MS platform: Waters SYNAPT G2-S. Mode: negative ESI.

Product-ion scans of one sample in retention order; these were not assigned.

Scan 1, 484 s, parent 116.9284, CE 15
55.9876 8
83.9902 3
97.8997 5
99.9259 100
103.8782 5
111.8418 5
116.9280 55

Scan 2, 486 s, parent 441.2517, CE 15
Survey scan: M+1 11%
79.9592 6
96.9622 16
116.9517 4
122.9762 17
155.1216 6
157.0168 7
197.9996 7
199.9176 8
239.8324 4
266.9742 4
270.7875 4
296.9926 8
305.9948 8
306.8213 5
309.2042 6
441.2517 100

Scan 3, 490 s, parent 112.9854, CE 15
97.9288 5
99.9260 100

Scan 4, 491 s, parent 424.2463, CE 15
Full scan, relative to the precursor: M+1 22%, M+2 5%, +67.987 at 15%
75.0064 67
99.9239 37
116.9294 58
150.9163 67
174.8607 25
182.8877 73
189.8533 30
190.2178 29
207.0637 29
231.0767 100
263.2006 27
273.8073 31
291.9537 53
312.7664 89
325.1443 71
329.2473 35
338.8203 36
361.1453 95
362.1503 35

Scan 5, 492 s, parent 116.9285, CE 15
57.0095 3
64.0417 3
68.0361 3
91.0834 4
91.9434 4
99.9256 100
100.8943 5
100.9256 13
101.9279 3
116.9282 23

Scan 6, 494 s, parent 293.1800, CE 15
83.9308 12
96.9581 52
115.9206 10
143.8953 10
159.8943 23
172.2099 35
183.0149 12
184.8645 10
195.0116 13
207.0158 22
209.0297 84
216.8377 11
221.0230 9
222.9663 15
231.8203 12
232.8325 27
233.8286 22
234.8442 13
237.0566 22
238.0681 10
293.1829 100

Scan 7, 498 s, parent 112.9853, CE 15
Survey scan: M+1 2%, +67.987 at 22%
99.9261 100

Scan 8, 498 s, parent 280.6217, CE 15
100.1096 65
158.0716 43
186.0678 45
188.9086 55
197.0257 65
199.8542 65
253.0542 50
255.0484 60
263.0041 45
266.8936 55
269.0802 100

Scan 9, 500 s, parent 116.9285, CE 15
50.0371 7
60.9478 29
61.0118 9
77.9316 15
86.9969 9
92.9371 8
94.0087 8
99.9262 100
100.0353 6
100.9253 26
116.9278 89

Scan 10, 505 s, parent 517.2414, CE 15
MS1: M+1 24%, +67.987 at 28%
112.9879 40
180.9221 19
189.1195 19
196.0541 24
281.0657 21
348.7513 19
394.7592 25
435.2103 31
449.1372 21
449.2468 20
449.2583 37
450.2591 100
457.5150 22
473.2102 32
474.6635 31

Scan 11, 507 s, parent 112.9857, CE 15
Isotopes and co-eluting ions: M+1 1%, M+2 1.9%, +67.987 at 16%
75.9289 6
99.9266 100
100.0320 9
100.1053 9
100.1214 6

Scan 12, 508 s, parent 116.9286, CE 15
56.9773 13
65.0898 11
76.0888 11
92.1183 22
96.0055 15
99.9252 100
100.9286 63
101.1316 14
101.9238 12
103.9543 11
116.9275 42
116.9315 29

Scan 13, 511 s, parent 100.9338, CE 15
95.9269 100

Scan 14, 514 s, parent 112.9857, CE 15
52.3189 29
97.9296 11
99.9249 100
100.7929 12

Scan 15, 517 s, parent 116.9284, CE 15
69.9122 8
75.9271 6
88.9901 8
99.9262 100
100.0633 7
100.0986 8
100.9270 7
116.9303 38

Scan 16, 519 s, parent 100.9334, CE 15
99.9258 100

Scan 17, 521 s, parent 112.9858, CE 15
62.4059 16
84.2337 6
99.9259 100
99.9573 18

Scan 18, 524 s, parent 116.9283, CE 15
50.9497 8
52.9490 20
74.9386 28
82.9230 9
99.9254 89
100.9270 25
116.9280 100

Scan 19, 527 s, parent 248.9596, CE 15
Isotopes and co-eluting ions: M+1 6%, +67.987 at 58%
99.9270 100
144.0472 63
147.0404 60
180.0281 80

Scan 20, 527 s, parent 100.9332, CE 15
99.9281 100

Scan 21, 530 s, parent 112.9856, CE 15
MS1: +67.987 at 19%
75.5426 9
84.7398 10
97.9304 35
99.9252 100
100.1147 11

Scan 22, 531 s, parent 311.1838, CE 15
99.9259 13
119.0547 8
135.9066 13
152.9046 10
152.9182 10
153.9147 12
157.9000 13
183.0126 100
184.0186 24
193.0159 8
218.9897 12
221.0925 12
247.1747 20
269.2108 21

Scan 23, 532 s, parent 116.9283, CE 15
54.9666 14
64.9986 8
69.0576 14
83.9085 14
86.9561 7
91.9992 8
99.9260 76
100.1292 9
100.9249 46
116.9288 100

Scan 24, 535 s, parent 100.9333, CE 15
65.6684 73
100.9338 100

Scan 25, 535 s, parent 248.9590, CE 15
96.9609 36
99.0201 32
112.9836 72
114.9341 82
116.9282 98
159.9745 30
167.8724 100

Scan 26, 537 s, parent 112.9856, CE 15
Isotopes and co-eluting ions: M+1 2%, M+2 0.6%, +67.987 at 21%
75.0421 21
78.9186 15
80.0847 30
81.9342 20
85.9963 41
97.9307 14
99.9259 100
101.9468 18
107.1071 19

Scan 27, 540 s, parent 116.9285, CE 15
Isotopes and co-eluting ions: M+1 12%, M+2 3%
62.0422 7
68.0963 15
75.8784 7
76.9409 7
79.0147 7
87.9157 7
87.9852 17
90.9508 7
99.9243 100
99.9276 64
102.1240 18
107.1049 16
116.9281 59

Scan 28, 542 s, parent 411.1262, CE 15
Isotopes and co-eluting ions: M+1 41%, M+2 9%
98.9406 15
99.9254 28
102.9327 21
116.9282 21
138.9103 21
139.1657 14
167.9044 16
230.9258 32
238.8326 22
297.7638 22
298.8172 21
309.1835 100
309.8587 19
333.0971 24
345.2285 15
345.7751 25
351.0984 21
365.1169 22
378.0834 18
393.0055 20
393.1172 86
394.1117 19

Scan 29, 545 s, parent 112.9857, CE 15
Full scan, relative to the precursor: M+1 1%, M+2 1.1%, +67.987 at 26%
54.0305 20
62.9234 20
66.0309 9
66.9268 20
68.0773 9
78.9538 17
80.0552 15
85.9228 12
99.9256 100
100.0133 25
100.0234 11
100.8646 11
106.8682 8
110.8934 35

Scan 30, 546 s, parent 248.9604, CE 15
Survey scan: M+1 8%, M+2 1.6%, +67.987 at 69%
143.0231 18
177.0288 24
189.1278 100
205.1573 95
205.1673 15
206.1603 33
206.1662 74
234.1191 29

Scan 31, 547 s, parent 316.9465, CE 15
96.9618 60
99.9259 47
107.9654 35
112.9820 47
114.9337 58
116.9263 35
183.8585 42
189.1278 33
195.0196 31
201.8541 85
205.1607 35
216.8574 100
232.9920 27
236.8231 53
249.1512 35
274.8781 36
277.0855 45

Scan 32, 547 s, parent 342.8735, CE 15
138.9163 6
210.8159 5
242.2229 6
266.7916 3
291.7633 3
297.2423 4
298.1582 9
299.0475 9
299.2006 3
299.2586 100
300.2613 19

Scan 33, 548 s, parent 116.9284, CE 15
51.9873 12
62.9788 7
68.0796 7
98.9846 6
99.8524 4
99.9265 100
99.9870 7
100.9229 9
100.9268 26
102.0732 4
109.9207 6
111.8791 10
116.9304 29

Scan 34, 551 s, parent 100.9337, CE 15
78.7644 100

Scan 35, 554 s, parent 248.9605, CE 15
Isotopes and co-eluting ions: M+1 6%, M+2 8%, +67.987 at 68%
80.1923 92
116.9280 65
128.0135 41
159.8868 100

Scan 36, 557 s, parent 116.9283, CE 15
53.0710 5
54.8930 5
54.9106 5
55.0224 5
73.9183 5
87.0433 8
88.0099 5
96.0298 7
96.9122 10
97.9763 6
98.0702 7
99.9254 100
99.9467 6
100.9263 7
101.9245 10
108.0489 6
110.9008 5
116.9249 6
116.9287 25

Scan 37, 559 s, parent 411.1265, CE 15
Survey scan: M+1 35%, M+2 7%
98.9405 40
102.9348 26
138.9098 75
139.9091 24
140.9090 28
146.9242 53
187.0071 36
192.9107 28
194.9036 59
199.8503 27
205.0629 26
206.8975 100
209.9010 41
251.0652 27
277.0665 25
281.2445 23
290.7696 36
300.8052 28
352.1555 26
393.1100 25
393.1219 26
394.1152 31

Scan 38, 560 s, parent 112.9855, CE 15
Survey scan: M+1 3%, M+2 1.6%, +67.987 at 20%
56.9451 15
66.0771 15
66.9823 40
83.9283 17
86.0940 25
90.9373 25
91.0415 28
97.9341 30
99.9261 100
100.0806 16
101.9554 31
102.9866 29
104.0375 22
105.8478 25

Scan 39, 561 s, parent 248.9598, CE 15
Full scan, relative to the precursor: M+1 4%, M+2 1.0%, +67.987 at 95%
94.7211 64
114.9354 55
138.9824 100
186.3001 58
194.9291 100

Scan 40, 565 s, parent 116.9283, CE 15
57.9222 5
71.0834 5
71.9236 3
90.9576 7
92.8620 5
99.9256 100
99.9301 19
100.9272 35
101.0787 4
101.9234 3
101.9312 9
116.9303 34

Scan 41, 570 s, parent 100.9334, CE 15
84.9976 100
100.9323 75

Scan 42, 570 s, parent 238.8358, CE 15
65.9219 20
115.9222 100
116.1550 24
116.9221 33
116.9269 24
130.9123 16
132.9075 45
134.9032 14
150.0566 39
158.0360 13
170.0048 25
173.1980 21
176.8960 26
199.8525 31
238.8324 63

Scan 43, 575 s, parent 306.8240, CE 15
96.9602 43
103.0388 32
103.8513 16
115.9173 50
115.9220 62
116.1339 24
116.9197 22
138.0199 57
183.0120 77
184.0216 32
207.0419 35
209.0298 32
225.0410 31
238.8358 100
239.0656 21
239.8358 40
239.9216 20
240.8334 51
244.8260 25
249.1481 32
251.0739 20
263.1025 17

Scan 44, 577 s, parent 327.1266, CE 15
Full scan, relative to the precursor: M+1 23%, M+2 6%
84.9389 6
88.0195 7
97.0742 6
98.1290 6
99.9246 19
100.9341 41
116.9283 100
127.8513 6
127.9575 6
156.9947 8
163.8295 7
192.2364 12
246.1186 8
254.9510 6
265.1282 16
283.1367 23
284.1362 7
297.2447 8
299.2577 33
300.2599 6
324.2361 6
327.1253 85

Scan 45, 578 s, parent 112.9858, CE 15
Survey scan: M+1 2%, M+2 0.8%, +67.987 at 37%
97.9306 8
98.0900 13
99.9260 100

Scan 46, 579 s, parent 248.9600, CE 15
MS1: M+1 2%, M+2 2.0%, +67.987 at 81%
112.9856 57
116.9315 100
123.0561 54
167.8613 61
205.1229 54

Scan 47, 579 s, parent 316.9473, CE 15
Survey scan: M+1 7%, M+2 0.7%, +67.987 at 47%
112.9852 100
114.9314 40
116.9280 95
136.8957 46
138.9100 32
151.0022 33
179.8785 30
199.8484 30
206.8952 25
232.8319 24
272.7828 48

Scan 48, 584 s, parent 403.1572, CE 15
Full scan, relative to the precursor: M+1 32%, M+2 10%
99.9261 27
100.9338 29
116.9301 67
138.9105 44
141.0117 17
184.9156 25
197.8571 22
198.8609 28
206.8974 55
206.9048 27
209.0793 20
237.8417 19
238.8382 27
244.9426 19
254.8118 32
265.1500 17
328.8067 28
328.8546 17
339.2012 100
356.0793 23
377.2566 36
389.1275 18

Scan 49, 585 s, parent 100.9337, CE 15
81.0266 52
83.0014 21
83.9330 36
100.9338 100

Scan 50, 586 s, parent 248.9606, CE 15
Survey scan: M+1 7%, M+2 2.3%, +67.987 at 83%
99.9277 100
112.9867 46
178.9006 80
205.1211 71
231.2166 34

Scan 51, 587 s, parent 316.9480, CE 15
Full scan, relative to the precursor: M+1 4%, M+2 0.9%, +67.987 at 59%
99.9250 12
100.9316 11
112.9827 8
112.9863 17
116.9293 90
123.9589 11
136.9104 23
138.9112 100
173.0255 13
196.0985 25
199.8505 39
216.8574 14
236.8414 11

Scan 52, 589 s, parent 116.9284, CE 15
50.9398 6
55.0702 4
60.0898 4
61.9440 4
61.9999 4
64.9692 5
68.0413 9
76.0135 7
78.9461 5
81.0620 5
91.8657 7
99.9254 100
100.9272 20
101.9230 15
105.9308 9
112.8458 5
114.9661 6
116.9278 54

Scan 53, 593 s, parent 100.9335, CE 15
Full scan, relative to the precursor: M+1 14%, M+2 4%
50.9150 33
58.9862 23
62.9130 60
73.0125 25
75.0166 25
75.9118 58
75.9166 33
83.9312 38
87.9211 48
98.9428 48
100.9342 100

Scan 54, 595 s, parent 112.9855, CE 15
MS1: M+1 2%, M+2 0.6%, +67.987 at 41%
66.9485 27
97.9297 19
99.9252 100

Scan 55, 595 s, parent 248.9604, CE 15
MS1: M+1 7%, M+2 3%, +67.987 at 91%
128.0387 100
247.2093 100

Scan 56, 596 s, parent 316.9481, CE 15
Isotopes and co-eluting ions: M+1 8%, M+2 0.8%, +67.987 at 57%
85.0282 42
99.9260 23
116.8613 18
116.9275 100
133.1431 24
143.9276 31
179.8992 22
190.9977 19
261.3158 33
271.2319 36
275.2027 26

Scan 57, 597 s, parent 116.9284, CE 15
53.0676 6
71.0235 5
89.9953 12
92.0246 5
99.8594 9
99.9252 100
112.0155 5
113.9347 11
114.0093 11
116.9289 68

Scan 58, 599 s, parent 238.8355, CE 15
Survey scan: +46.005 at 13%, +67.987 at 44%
99.9252 23
115.9204 76
123.0086 100
127.0481 48
167.8625 30
192.9716 45
198.2309 41
207.0419 29
238.8355 86

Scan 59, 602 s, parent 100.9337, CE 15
54.8928 58
65.9356 58
66.0573 73
72.0035 77
83.9297 62
85.9298 88
86.9542 62
100.9356 100

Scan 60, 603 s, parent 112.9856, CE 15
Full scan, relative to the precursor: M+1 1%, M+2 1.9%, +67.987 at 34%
97.9308 18
99.9273 100
